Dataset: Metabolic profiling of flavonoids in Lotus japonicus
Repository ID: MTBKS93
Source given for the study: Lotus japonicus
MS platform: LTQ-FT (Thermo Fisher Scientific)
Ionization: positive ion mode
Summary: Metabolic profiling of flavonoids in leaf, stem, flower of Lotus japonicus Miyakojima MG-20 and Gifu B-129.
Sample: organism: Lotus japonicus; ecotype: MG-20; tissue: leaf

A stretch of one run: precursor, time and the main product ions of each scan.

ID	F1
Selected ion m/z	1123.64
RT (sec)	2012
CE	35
[994.63]=9
[995.58]=5
[1037.63]=3
[1065.61]=100
[1066.67]=66
[1067.73]=22
[1095.55]=4
[1105.62]=23
[1106.67]=16
[1107.66]=5
$$$$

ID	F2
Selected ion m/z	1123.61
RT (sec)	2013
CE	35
[994.65]=8
[995.82]=4
[1037.64]=4
[1065.63]=100
[1066.60]=63
[1067.62]=21
[1095.57]=4
[1105.68]=21
[1106.65]=16
[1107.68]=6
$$$$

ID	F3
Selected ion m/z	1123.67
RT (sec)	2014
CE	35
[863.53]=4
[994.62]=8
[995.65]=4
[1037.60]=3
[1065.66]=100
[1066.64]=56
[1067.73]=19
[1105.69]=23
[1106.66]=13
[1107.77]=6
$$$$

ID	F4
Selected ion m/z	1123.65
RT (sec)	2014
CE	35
[863.50]=3
[994.52]=7
[995.56]=6
[1037.65]=4
[1065.61]=100
[1066.58]=58
[1067.69]=22
[1105.61]=22
[1106.63]=15
[1107.56]=5
$$$$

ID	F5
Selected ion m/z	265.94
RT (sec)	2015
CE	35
[249.08]=100
$$$$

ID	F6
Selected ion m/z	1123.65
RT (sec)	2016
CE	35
[994.57]=8
[995.65]=5
[1037.64]=3
[1065.64]=100
[1066.66]=68
[1067.67]=18
[1096.68]=3
[1105.67]=25
[1106.64]=17
[1107.77]=4
$$$$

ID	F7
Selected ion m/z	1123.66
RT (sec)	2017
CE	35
[994.55]=6
[995.54]=4
[1037.67]=5
[1065.55]=100
[1066.62]=63
[1067.74]=20
[1095.61]=3
[1105.65]=26
[1106.64]=13
[1107.74]=5
$$$$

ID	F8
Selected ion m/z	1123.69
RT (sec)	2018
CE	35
[994.55]=6
[995.58]=4
[1037.63]=3
[1065.63]=100
[1066.64]=61
[1067.62]=20
[1095.66]=3
[1105.60]=26
[1106.67]=14
[1107.74]=4
$$$$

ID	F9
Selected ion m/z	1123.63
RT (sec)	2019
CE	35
[994.59]=8
[995.55]=5
[1037.80]=4
[1065.62]=100
[1066.63]=62
[1067.72]=16
[1095.66]=3
[1105.69]=24
[1106.67]=16
[1107.74]=4
$$$$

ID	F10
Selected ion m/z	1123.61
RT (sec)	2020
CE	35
[994.47]=6
[995.51]=5
[1037.62]=4
[1065.62]=100
[1066.60]=55
[1067.62]=17
[1096.57]=3
[1105.65]=23
[1106.63]=17
[1107.73]=5
$$$$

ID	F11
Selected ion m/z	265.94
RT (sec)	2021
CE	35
[249.02]=100
$$$$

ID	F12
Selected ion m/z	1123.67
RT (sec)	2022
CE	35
[994.57]=9
[995.54]=5
[1037.65]=4
[1038.66]=3
[1065.64]=100
[1066.62]=59
[1067.68]=17
[1105.62]=22
[1106.61]=16
[1107.77]=6
$$$$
